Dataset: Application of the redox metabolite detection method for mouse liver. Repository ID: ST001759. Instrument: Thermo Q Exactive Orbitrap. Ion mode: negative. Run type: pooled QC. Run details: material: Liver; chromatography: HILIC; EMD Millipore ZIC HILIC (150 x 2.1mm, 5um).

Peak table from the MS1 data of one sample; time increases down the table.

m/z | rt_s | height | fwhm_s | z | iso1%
254.919 | 1106 | 1.4e5 | 199 | - | -
142.051 | 1106 | 1.6e4 | 18 | - | -
172.970 | 1107 | 1.3e5 | 228 | - | -
96.977 | 1107 | 4.6e4 | 11 | - | -
134.047 | 1107 | 2.8e4 | 14 | - | -
157.051 | 1107 | 2.1e4 | 54 | - | -
93.019 | 1107 | 1.9e4 | 41 | - | -
138.942 | 1107 | 1.9e4 | 9 | - | -
173.046 | 1107 | 1.7e4 | 9 | - | -
165.056 | 1109 | 1.9e4 | 8 | - | -
410.837 | 1109 | 1.8e4 | 5 | - | -
162.093 | 1109 | 1.7e4 | 53 | - | -
116.072 | 1109 | 1.6e4 | 27 | - | -
126.020 | 1109 | 1.6e4 | 26 | - | -
294.912 | 1110 | 5.4e4 | 170 | - | -
118.918 | 1110 | 2.9e4 | 23 | - | -
154.972 | 1110 | 2.2e4 | 48 | - | -
306.985 | 1110 | 2.1e4 | 5 | - | -
208.954 | 1110 | 2.0e4 | 63 | - | -
221.118 | 1110 | 1.7e4 | 17 | - | -
145.014 | 1112 | 1.8e4 | 18 | - | -
276.901 | 1113 | 2.9e4 | 53 | - | -
221.182 | 1113 | 2.3e4 | 5 | - | -
127.015 | 1113 | 1.9e4 | 9 | - | -
149.010 | 1113 | 1.8e4 | 17 | - | -
96.985 | 1113 | 1.6e4 | 6 | - | -
235.904 | 1115 | 2.0e4 | 15 | - | -
96.009 | 1115 | 2.0e4 | 42 | - | -
135.945 | 1115 | 1.9e4 | 33 | - | -
149.061 | 1115 | 1.7e4 | 8 | - | -
169.098 | 1115 | 1.7e4 | 9 | - | -
344.853 | 1115 | 1.7e4 | 8 | - | -
162.983 | 1115 | 1.6e4 | 17 | - | -
211.134 | 1115 | 1.6e4 | 8 | - | -
96.977 | 1116 | 5.4e4 | 9 | - | -
163.040 | 1116 | 2.1e4 | 17 | - | -
133.066 | 1116 | 2.0e4 | 39 | - | -
160.062 | 1116 | 1.7e4 | 8 | - | -
168.013 | 1118 | 2.2e4 | 35 | - | -
113.036 | 1118 | 2.1e4 | 12 | - | -
376.861 | 1121 | 5.1e4 | 63 | - | -
108.045 | 1121 | 2.1e4 | 27 | - | -
207.139 | 1121 | 1.7e4 | 15 | - | -
223.134 | 1121 | 1.7e4 | 11 | - | -
139.077 | 1122 | 1.9e4 | 26 | - | -
213.150 | 1122 | 1.6e4 | 20 | - | -
130.051 | 1124 | 2.0e4 | 27 | - | -
126.020 | 1124 | 1.8e4 | 33 | - | -
223.076 | 1124 | 1.7e4 | 6 | - | -
96.977 | 1125 | 4.9e4 | 14 | - | -
166.015 | 1125 | 2.2e4 | 41 | - | -
130.087 | 1125 | 1.9e4 | 30 | - | -
140.035 | 1125 | 1.8e4 | 39 | - | -
154.947 | 1127 | 4.1e4 | 15 | - | -
364.991 | 1127 | 3.5e4 | 4 | - | -
396.961 | 1127 | 2.7e4 | 6 | - | -
344.854 | 1127 | 1.9e4 | 18 | - | -
123.009 | 1127 | 1.7e4 | 12 | - | -
410.837 | 1128 | 1.8e4 | 12 | - | -
194.952 | 1130 | 8.3e4 | 223 | - | -
163.113 | 1130 | 2.5e4 | 20 | - | -
108.046 | 1130 | 2.0e4 | 42 | - | -
141.056 | 1130 | 2.0e4 | 36 | - | -
173.118 | 1130 | 1.8e4 | 24 | - | -
299.888 | 1130 | 1.6e4 | 4 | - | -
291.895 | 1131 | 1.6e4 | 8 | - | -
255.919 | 1133 | 1.6e4 | 5 | - | -
306.898 | 1134 | 2.5e4 | 27 | - | -
153.031 | 1134 | 1.7e4 | 14 | - | -
255.901 | 1136 | 2.7e4 | 7 | - | -
130.087 | 1136 | 1.6e4 | 21 | - | -
223.134 | 1137 | 1.9e4 | 14 | - | -
149.061 | 1137 | 1.8e4 | 21 | - | -
223.077 | 1137 | 1.6e4 | 16 | - | -
364.991 | 1139 | 7.7e4 | 3 | - | -
306.986 | 1139 | 7.4e4 | 3 | - | -
257.982 | 1139 | 4.8e4 | 5 | - | -
416.947 | 1139 | 2.3e4 | 5 | - | -
195.051 | 1139 | 1.9e4 | 8 | - | -
74.025 | 1139 | 1.6e4 | 23 | - | -
145.014 | 1140 | 2.5e4 | 6 | - | -
109.030 | 1140 | 1.8e4 | 9 | - | -
134.047 | 1142 | 3.6e4 | 27 | - | -
173.958 | 1142 | 1.8e4 | 15 | - | -
163.113 | 1142 | 1.8e4 | 11 | - | -
238.889 | 1142 | 1.7e4 | 6 | - | -
236.174 | 1142 | 1.7e4 | 11 | - | -
116.072 | 1142 | 1.6e4 | 8 | - | -
235.905 | 1143 | 2.1e4 | 9 | - | -
139.077 | 1143 | 2.0e4 | 15 | - | -
86.025 | 1143 | 2.0e4 | 44 | - | -
208.954 | 1143 | 1.8e4 | 48 | - | -
227.129 | 1143 | 1.7e4 | 11 | - | -
233.191 | 1146 | 1.9e4 | 30 | - | -
110.025 | 1148 | 1.4e5 | 98 | - | -
159.066 | 1148 | 3.3e4 | 183 | - | -
227.072 | 1148 | 2.7e4 | 14 | - | -
201.113 | 1148 | 2.2e4 | 11 | - | -
83.014 | 1148 | 1.9e4 | 44 | - | -
460.842 | 1148 | 1.8e4 | 9 | - | -
352.870 | 1148 | 1.8e4 | 5 | - | -
221.182 | 1150 | 2.7e4 | 5 | - | -
169.098 | 1150 | 2.2e4 | 6 | - | -
377.860 | 1150 | 1.6e4 | 5 | - | -
113.036 | 1151 | 2.1e4 | 17 | - | -
300.894 | 1151 | 1.6e4 | 9 | - | -
134.047 | 1153 | 2.8e4 | 11 | - | -
482.825 | 1153 | 2.6e4 | 7 | - | -
299.888 | 1153 | 2.5e4 | 5 | - | -
142.051 | 1153 | 2.1e4 | 24 | - | -
298.047 | 1153 | 1.6e4 | 6 | - | -
135.045 | 1154 | 5.1e4 | 329 | - | -
96.009 | 1154 | 2.4e4 | 56 | - | -
75.045 | 1154 | 2.2e4 | 44 | - | -
211.134 | 1154 | 1.6e4 | 23 | - | -
153.031 | 1154 | 1.6e4 | 9 | - | -
316.894 | 1155 | 4.4e4 | 60 | - | -
168.013 | 1156 | 1.9e4 | 26 | - | -
149.061 | 1156 | 1.7e4 | 12 | - | -
406.869 | 1156 | 1.7e4 | 10 | - | -
306.985 | 1159 | 6.4e4 | 3 | - | -
364.991 | 1159 | 5.9e4 | 5 | - | -
257.981 | 1159 | 3.2e4 | 5 | - | -
163.077 | 1159 | 2.1e4 | 15 | - | -
139.015 | 1159 | 1.8e4 | 42 | - | -
139.077 | 1159 | 1.6e4 | 18 | - | -
138.942 | 1159 | 1.6e4 | 14 | - | -
133.066 | 1160 | 2.2e4 | 50 | - | -
145.014 | 1160 | 2.1e4 | 8 | - | -
198.990 | 1160 | 1.9e4 | 8 | - | -
130.051 | 1160 | 1.6e4 | 30 | - | -
123.902 | 1160 | 1.6e4 | 20 | - | -
97.029 | 1160 | 1.6e4 | 6 | - | -
312.902 | 1160 | 1.6e4 | 52 | - | -
396.853 | 1162 | 2.4e4 | 4 | - | -
134.047 | 1163 | 2.1e4 | 9 | - | -
414.847 | 1163 | 1.8e4 | 3 | - | -
169.098 | 1163 | 1.7e4 | 21 | - | -
112.004 | 1163 | 1.6e4 | 9 | - | -
382.866 | 1166 | 3.7e4 | 38 | - | -
352.895 | 1166 | 2.6e4 | 47 | - | -
116.035 | 1166 | 2.3e4 | 44 | - | -
195.906 | 1166 | 2.3e4 | 18 | - | -
308.883 | 1166 | 2.0e4 | 11 | - | -
425.844 | 1166 | 1.8e4 | 6 | - | -
300.894 | 1166 | 1.7e4 | 9 | - | -
140.035 | 1166 | 1.7e4 | 21 | - | -
83.014 | 1166 | 1.6e4 | 14 | - | -
213.143 | 1168 | 2.4e4 | 27 | - | -
105.056 | 1168 | 2.3e4 | 29 | - | -
503.823 | 1168 | 1.9e4 | 6 | - | -
123.056 | 1168 | 1.9e4 | 75 | - | -
163.040 | 1168 | 1.8e4 | 48 | - | -
96.977 | 1169 | 4.6e4 | 30 | - | -
389.871 | 1169 | 2.1e4 | 6 | - | -
375.871 | 1169 | 2.0e4 | 6 | - | -
371.871 | 1169 | 1.6e4 | 15 | - | -
417.856 | 1171 | 5.6e4 | 8 | - | -
300.917 | 1171 | 3.6e4 | 29 | - | -
93.019 | 1171 | 2.4e4 | 30 | - | -
388.865 | 1171 | 2.1e4 | 15 | - | -
113.036 | 1171 | 1.8e4 | 6 | - | -
353.877 | 1171 | 1.7e4 | 9 | - | -
341.869 | 1172 | 2.3e4 | 4 | - | -
361.865 | 1172 | 2.3e4 | 9 | - | -
520.812 | 1172 | 1.6e4 | 15 | - | -
395.969 | 1174 | 5.2e4 | 3 | - | -
134.047 | 1174 | 2.7e4 | 9 | - | -
207.139 | 1174 | 1.9e4 | 12 | - | -
126.020 | 1174 | 1.9e4 | 6 | - | -
160.062 | 1174 | 1.7e4 | 6 | - | -
350.893 | 1174 | 1.6e4 | 15 | - | -
96.985 | 1174 | 1.6e4 | 17 | - | -
128.997 | 1175 | 1.2e5 | 142 | - | -
200.958 | 1175 | 6.0e4 | 80 | - | -
338.885 | 1175 | 3.3e4 | 14 | - | -
288.887 | 1175 | 3.1e4 | 17 | - | -
368.872 | 1175 | 2.8e4 | 12 | - | -
322.893 | 1175 | 2.6e4 | 7 | - | -
335.900 | 1175 | 2.4e4 | 15 | - | -
441.846 | 1175 | 1.7e4 | 8 | - | -
90.028 | 1175 | 1.6e4 | 27 | - | -
143.035 | 1175 | 1.6e4 | 12 | - | -
418.867 | 1176 | 2.4e4 | 12 | - | -
434.843 | 1177 | 7.8e4 | 44 | - | -
166.957 | 1177 | 5.4e4 | 50 | - | -
303.903 | 1177 | 3.1e4 | 8 | - | -
356.885 | 1177 | 2.5e4 | 12 | - | -
145.087 | 1177 | 2.2e4 | 51 | - | -
166.040 | 1177 | 2.0e4 | 6 | - | -
123.045 | 1177 | 1.7e4 | 17 | - | -
94.030 | 1177 | 1.6e4 | 8 | - | -
394.851 | 1178 | 8.1e4 | 50 | - | -
384.876 | 1178 | 1.6e4 | 9 | - | -
306.922 | 1178 | 5.9e4 | 45 | - | -
272.922 | 1178 | 2.5e4 | 11 | - | -
439.863 | 1178 | 2.0e4 | 8 | - | -
308.883 | 1178 | 1.8e4 | 5 | - | -
83.014 | 1178 | 1.7e4 | 9 | - | -
314.899 | 1178 | 1.6e4 | 15 | - | -
